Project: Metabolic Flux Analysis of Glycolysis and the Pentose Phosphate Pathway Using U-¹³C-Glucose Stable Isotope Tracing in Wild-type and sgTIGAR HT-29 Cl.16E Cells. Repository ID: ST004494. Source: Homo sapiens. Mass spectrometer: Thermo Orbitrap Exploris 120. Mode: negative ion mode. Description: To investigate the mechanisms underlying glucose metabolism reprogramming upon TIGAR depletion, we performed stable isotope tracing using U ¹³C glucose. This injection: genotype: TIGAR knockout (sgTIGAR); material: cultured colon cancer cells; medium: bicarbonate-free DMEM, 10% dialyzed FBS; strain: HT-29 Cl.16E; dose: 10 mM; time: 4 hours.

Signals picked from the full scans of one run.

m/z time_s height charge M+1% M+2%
442.1678 250 4.6e5 - - -
173.0179 250 2.1e5 - - -
453.2046 250 1.9e5 - - -
374.0939 250 7.7e5 1 18 -
347.0750 250 6.1e5 - - -
130.0874 250 5.6e5 - - -
287.0764 250 3.4e5 - - -
275.0540 250 3.2e5 - - -
385.1308 250 2.6e5 - - -
349.0721 250 2.0e5 - - -
299.0650 250 2.0e5 - - -
358.1119 250 1.8e5 - - -
281.0215 250 4.6e5 - - -
114.0561 250 4.3e5 - - -
220.0075 250 2.8e5 - - -
165.0405 250 2.4e5 - - -
380.1141 250 2.3e5 - - -
302.0729 250 2.2e5 - - -
239.0772 251 1.3e6 - - -
89.0244 251 1.1e6 1 5 -
146.9660 251 8.3e5 - - -
311.0984 251 5.5e5 - - -
101.0244 251 3.1e5 - - -
167.0657 251 3.0e5 - - -
436.1767 251 1.2e6 - - -
159.0024 251 1.2e6 - - -
276.0700 251 1.2e6 - - -
149.0455 251 9.0e5 1 7 -
280.0835 251 7.6e5 - - -
158.0435 251 5.5e5 - - -
161.0456 251 5.1e5 - - -
460.1673 251 3.5e5 - - -
179.0561 251 3.3e5 - - -
219.0025 251 3.2e5 - - -
113.0244 251 3.0e5 - - -
178.0066 251 2.8e5 - - -
72.0091 251 1.8e6 - - -
341.0942 251 1.5e6 - - -
482.1343 251 1.4e6 - - -
215.0649 251 1.4e6 - - -
564.1374 251 1.2e6 - - -
400.1313 251 9.5e5 - - -
260.0882 251 7.9e5 - - -
229.0806 251 6.5e5 - - -
176.0096 251 6.3e5 - - -
271.0912 251 5.0e5 - - -
230.0645 251 4.2e5 - - -
254.0258 251 4.0e5 - - -
119.0170 251 3.8e5 - - -
603.0774 251 3.6e5 - - -
221.0307 251 3.0e5 - - -
396.0968 251 3.0e5 - - -
751.1095 251 1.5e6 1 35 -
173.0535 251 1.1e6 - - -
626.0434 251 8.1e5 - - -
544.0404 251 5.2e5 - - -
462.0373 251 3.3e5 - - -
665.0720 252 8.6e5 - - -
419.0627 252 8.1e5 - - -
501.0655 252 8.0e5 - - -
337.0597 252 7.2e5 - - -
403.0001 252 7.1e5 - - -
583.0690 252 7.1e5 - - -
76.8974 252 4.7e5 - - -
99.0064 252 4.5e5 - - -
468.0450 252 4.2e5 - - -
386.0424 252 4.1e5 - - -
365.0316 252 4.1e5 - - -
255.0566 252 3.3e5 - - -
1020.0842 252 8.6e5 - - -
447.0347 252 6.8e5 - - -
124.0016 252 5.0e5 - - -
373.0105 252 1.7e6 - - -
444.9846 252 1.7e6 - - -
127.0013 252 1.3e6 - - -
118.9695 252 7.9e5 - - -
619.0196 253 1.7e6 - - -
455.0137 253 1.2e6 - - -
390.0334 253 7.9e5 - - -
96.7569 253 7.6e5 - - -
895.0180 253 7.1e5 - - -
690.9938 253 1.6e6 - - -
813.0150 253 1.4e6 - - -
1043.5520 253 1.3e6 - - -
293.0045 253 8.6e5 - - -
606.8952 253 7.7e5 - - -
282.9757 253 7.0e5 - - -
446.9814 253 4.8e5 - - -
554.0402 253 1.7e6 - - -
106.7838 253 1.4e6 - - -
552.0502 253 7.5e5 - - -
740.0033 253 7.0e5 - - -
137.7589 253 6.2e5 - - -
364.9787 253 8.4e5 - - -
865.0284 253 7.0e5 - - -
701.0225 254 1.5e6 - - -
783.0258 254 8.9e5 - - -
879.5449 254 8.4e5 - - -
158.2600 254 5.9e5 - - -
932.5282 254 1.4e6 - - -
1003.5526 254 1.2e6 - - -
96.7570 254 6.3e5 - - -
526.9877 254 1.8e6 - - -
800.0494 254 1.3e6 - - -
610.9881 254 1.0e6 - - -
88.6722 254 9.6e5 - - -
306.0205 254 8.7e5 - - -
117.2580 254 5.4e5 - - -
772.9966 254 1.1e6 - - -
606.8872 254 1.0e6 - - -
198.9755 254 1.0e6 - - -
657.9994 255 1.1e6 - - -
390.0337 255 8.8e5 - - -
203.0740 255 7.9e5 - - -
76.2560 255 7.9e5 - - -
178.7610 255 5.1e5 - - -
986.0114 255 1.3e6 - - -
469.0071 256 1.8e6 - - -
447.0347 256 8.3e5 - - -
472.0370 256 1.6e6 - - -
469.0510 256 1.6e6 - - -
528.9847 256 7.8e5 - - -
606.8954 256 7.3e5 - - -
551.0583 256 1.5e6 - - -
282.9757 256 7.5e5 - - -
79.5607 256 1.7e6 - - -
308.0309 256 7.3e5 - - -
944.0063 257 1.2e6 - - -
305.0077 257 7.6e5 - - -
879.0734 257 5.5e5 - - -
551.0604 257 1.7e6 - - -
1014.5309 257 1.4e6 - - -
973.5294 257 1.1e6 - - -
96.7569 257 6.3e5 - - -
633.0009 257 1.1e6 - - -
809.0219 257 4.6e5 - - -
178.7607 257 4.5e5 - - -
977.0209 257 6.7e5 - - -
891.5261 258 7.1e5 - - -
606.9020 258 5.5e5 - - -
387.0130 258 1.5e6 - - -
469.0118 258 1.3e6 - - -
850.0235 258 8.7e5 - - -
715.0065 258 8.4e5 - - -
124.0016 258 7.7e5 - - -
937.0017 258 4.3e5 - - -
291.0074 258 1.4e6 - - -
846.0402 258 5.8e5 - - -
82.0035 258 4.3e5 - - -
928.0428 258 8.1e5 - - -
76.2561 258 5.5e5 - - -
255.2329 258 5.4e5 - - -
203.0822 259 1.8e6 - - -
354.0215 259 1.7e6 - - -
822.0059 259 1.4e6 - - -
783.0262 259 6.1e5 - - -
718.0133 259 5.4e5 - - -
305.0139 259 1.6e6 - - -
591.0246 259 9.1e5 - - -
1003.5530 259 6.4e5 - - -
345.0154 259 1.4e6 - - -
272.0186 259 7.2e5 - - -
387.0049 259 6.8e5 - - -
306.0209 259 5.1e5 - - -
1015.0323 259 4.5e5 - - -
892.0285 259 3.7e5 - - -
143.0235 259 3.5e5 - - -
904.0084 260 1.3e6 - - -
1026.0100 260 1.1e6 - - -
944.5091 260 8.4e5 - - -
636.0098 260 4.2e5 - - -
961.0013 260 3.7e5 - - -
862.0039 260 8.4e5 - - -
223.0273 260 8.2e5 - - -
1014.5306 260 7.2e5 - - -
241.0929 260 6.6e5 - - -
974.0304 260 5.6e5 - - -
814.0189 260 4.8e5 - - -
305.0037 260 3.7e5 - - -
492.9903 261 1.4e6 - - -
403.0000 261 7.5e5 - - -
118.9695 261 4.4e5 - - -
945.0102 261 4.1e5 - - -
697.9981 261 4.1e5 - - -
896.0219 261 4.0e5 - - -
485.0032 261 1.1e6 - - -
1045.0554 261 6.5e5 - - -
633.0083 261 5.4e5 - - -
732.0160 261 4.9e5 - - -
740.0028 261 1.2e6 - - -
263.0125 261 6.0e5 - - -
903.5070 261 5.0e5 - - -
606.8875 261 3.8e5 - - -
137.7591 261 3.3e5 - - -
342.1123 261 2.3e5 - - -
509.0216 261 1.8e6 - - -
387.0436 261 9.0e5 - - -
493.9938 261 3.0e5 - - -
427.0187 262 1.2e6 - - -
985.5099 262 8.1e5 - - -
472.0035 262 5.7e5 - - -
650.0127 262 5.4e5 - - -
328.9844 262 4.4e5 - - -
987.0125 262 3.7e5 - - -
856.0782 262 3.4e5 - - -
364.9787 262 2.4e5 - - -
223.0127 262 5.8e5 - - -
1037.9902 262 4.2e5 - - -
282.9758 262 2.1e5 - - -
780.0010 262 6.3e5 - - -
130.0874 262 4.3e5 - - -
259.0911 262 2.9e5 - - -
341.1089 263 1.7e6 - - -
223.0274 263 5.4e5 - - -
423.1120 263 4.9e5 - - -
611.0730 263 3.0e5 - - -
1000.9826 263 2.4e5 - - -
305.0139 263 6.5e5 - - -
996.9890 263 4.2e5 - - -
91.2231 263 1.9e5 - - -
143.0216 263 1.8e6 - - -
410.0479 263 3.9e5 - - -
529.0381 263 3.0e5 - - -
741.0046 263 2.7e5 - - -
992.9951 263 2.4e5 - - -
164.0387 263 1.2e6 - - -
955.9875 263 5.6e5 2 61 -
862.5056 263 4.3e5 - - -
915.4876 263 4.1e5 - - -
739.5014 263 1.8e5 - - -
791.9818 264 6.5e5 - - -
1026.5112 264 4.7e5 - - -
927.4682 264 2.6e5 - - -
733.0132 264 2.0e5 - - -
79.4492 264 1.7e6 - - -
575.9968 264 3.5e5 - - -
920.5475 264 3.0e5 - - -
997.4907 264 2.1e5 - - -
231.0486 264 1.9e5 - - -
1008.9695 264 9.6e5 - - -
832.9832 264 8.3e5 - - -
895.0181 264 7.5e5 - - -
750.9802 264 6.2e5 - - -
967.9680 264 4.1e5 - - -
778.9921 264 3.5e5 - - -
738.0601 264 3.4e5 - - -
247.0451 264 1.9e5 - - -
873.9846 264 6.8e5 - - -
223.0273 264 4.4e5 - - -
874.4862 264 3.6e5 - - -
881.9715 264 2.8e5 - - -
840.9705 264 2.4e5 - - -
968.4698 264 2.3e5 - - -
149.0455 264 2.3e5 - - -
814.0184 264 2.2e5 - - -
112.9225 264 1.8e5 - - -
554.0069 265 6.1e5 - - -
914.9864 265 5.9e5 - - -
836.9762 265 4.1e5 - - -
709.9784 265 4.0e5 - - -
803.9623 265 2.6e5 - - -
1009.4701 265 2.0e5 - - -
927.9698 265 2.1e5 - - -
963.9737 265 2.1e5 - - -
390.0006 265 6.7e5 - - -
792.4830 265 4.3e5 - - -
885.9655 265 4.3e5 2 56 -
820.0634 265 3.3e5 - - -
938.9481 265 3.2e5 - - -
751.4816 265 2.9e5 - - -
1020.9503 265 2.5e5 - - -
902.0663 265 2.2e5 - - -
328.0450 265 1.9e5 - - -
651.0085 265 1.9e5 - - -
143.9914 266 1.5e6 - - -
201.0255 266 1.2e6 - - -
574.0539 266 5.0e5 - - -
668.9772 266 2.1e5 - - -
721.9594 266 1.9e5 - - -
673.0282 266 1.8e5 - - -
926.9668 266 7.0e5 - - -
844.9638 266 5.8e5 1 23 -
225.9945 266 5.8e5 - - -
492.0509 266 5.2e5 - - -
656.0570 266 4.2e5 - - -
918.9798 266 3.9e5 - - -
950.9281 266 1.9e5 - - -
975.9541 266 1.9e5 - - -
893.9527 266 1.8e5 - - -
680.9577 266 1.8e5 - - -
164.0387 266 1.6e6 - - -
307.9976 266 5.6e5 - - -
856.9445 266 2.1e5 - - -
1028.9371 266 2.0e5 - - -
246.0417 267 1.5e6 - - -
200.0540 267 1.5e6 - - -
762.9607 267 3.3e5 1 20 -
979.9487 267 2.9e5 - - -
897.9460 267 2.4e5 - - -
305.0789 267 1.9e5 - - -
143.9914 267 1.6e6 - - -
614.9859 267 2.2e5 - - -
235.9737 267 2.3e5 - - -
249.0163 267 6.7e5 - - -
1032.9309 267 2.2e5 - - -
203.0285 268 1.0e6 - - -
221.0307 268 6.8e5 - - -
112.0517 268 5.8e5 - - -
335.1477 268 2.5e5 - - -
201.0255 268 1.2e6 - - -
119.0170 268 9.5e5 - - -
672.9706 268 4.1e5 - - -
754.9735 268 3.7e5 - - -
590.9675 269 2.3e5 1 15 -
85.0043 269 4.4e5 - - -
696.9890 270 2.8e5 - - -
141.0139 270 2.7e5 - - -
223.0278 270 4.5e5 1 8 -
172.9579 271 3.3e5 - - -
165.0404 271 7.6e5 - - -
672.0076 271 3.7e5 1 16 19
134.0472 271 3.0e5 - - -
754.0104 271 2.6e5 1 30 31
158.0344 271 2.6e5 - - -
566.0433 271 4.2e5 1 14 -
648.0462 271 3.0e5 1 24 29
590.0045 271 2.5e5 - - -
145.0618 271 4.9e5 - - -
484.0402 271 4.9e5 1 14 17
172.9579 272 8.6e5 - - -
402.0370 272 7.3e5 1 11 17
221.0307 272 6.3e5 - - -
238.0309 272 4.6e5 - - -
581.0540 272 2.8e5 - - -
687.0184 272 2.5e5 1 20 -
663.0573 272 2.5e5 1 25 34
769.0215 272 2.2e5 - - -
203.0285 272 1.1e6 - - -
320.0340 272 7.6e5 1 9 15
170.0572 272 5.8e5 - - -
173.0454 272 3.9e5 - - -
417.0479 272 3.7e5 - - -
499.0510 272 3.4e5 1 18 29
335.0449 272 3.3e5 1 16 28
249.0163 272 2.1e5 - - -
154.9474 272 1.5e6 - - -
171.0387 272 1.3e6 1 5 -
159.0023 272 1.1e6 - - -
286.0488 272 4.7e5 - - -
178.9837 272 4.6e5 - - -
158.0345 272 4.0e5 - - -
215.0650 272 3.1e5 - - -
137.0356 272 2.7e5 - - -
185.0544 272 2.2e5 - - -
154.9475 273 1.3e6 - - -
196.9943 273 1.0e6 - - -
280.0286 273 3.7e5 - - -
124.0074 273 2.5e5 - - -
298.1296 273 2.2e5 1 16 -
77.0155 273 2.2e5 - - -
293.0045 273 2.0e5 - - -
165.0404 273 1.5e6 - - -
109.0407 273 6.9e5 - - -
135.0299 273 6.2e5 - - -
92.0345 273 4.3e5 - - -
75.0088 273 3.3e5 - - -
251.0633 273 1.9e6 - - -
242.0758 273 1.7e6 1 8 14
211.0013 273 1.4e6 1 7 -
239.0398 273 1.3e6 1 9 -
200.0678 273 5.5e5 - - -
170.0435 273 5.3e5 - - -
248.0533 273 4.3e5 - - -
416.1449 273 2.6e5 - - -
232.9247 273 2.4e5 - - -
404.1045 273 2.1e5 - - -
136.0517 273 2.0e5 - - -
286.1021 273 1.2e6 1 12 -
139.0434 273 4.2e5 - - -
183.0606 273 4.2e5 - - -
148.0716 273 3.3e5 - - -
83.0251 273 3.1e5 - - -
177.0404 273 2.7e5 - - -
570.0882 273 1.8e5 - - -
165.0404 274 1.2e6 1 7 -
137.0357 274 4.2e5 - - -
212.0289 274 3.6e5 - - -
231.0369 274 2.5e5 - - -
256.0915 274 2.5e5 - - -
93.0458 274 2.4e5 - - -
428.0639 274 1.8e5 - - -
499.2183 274 4.7e5 - - -
487.1781 274 2.6e5 - - -
269.0878 274 2.1e5 - - -
167.0438 274 1.8e6 - - -
322.1133 274 1.8e6 1 12 -
228.0683 274 3.6e5 - - -
158.9391 274 3.0e5 - - -
82.0298 274 2.2e5 - - -
234.0529 274 1.9e5 - - -
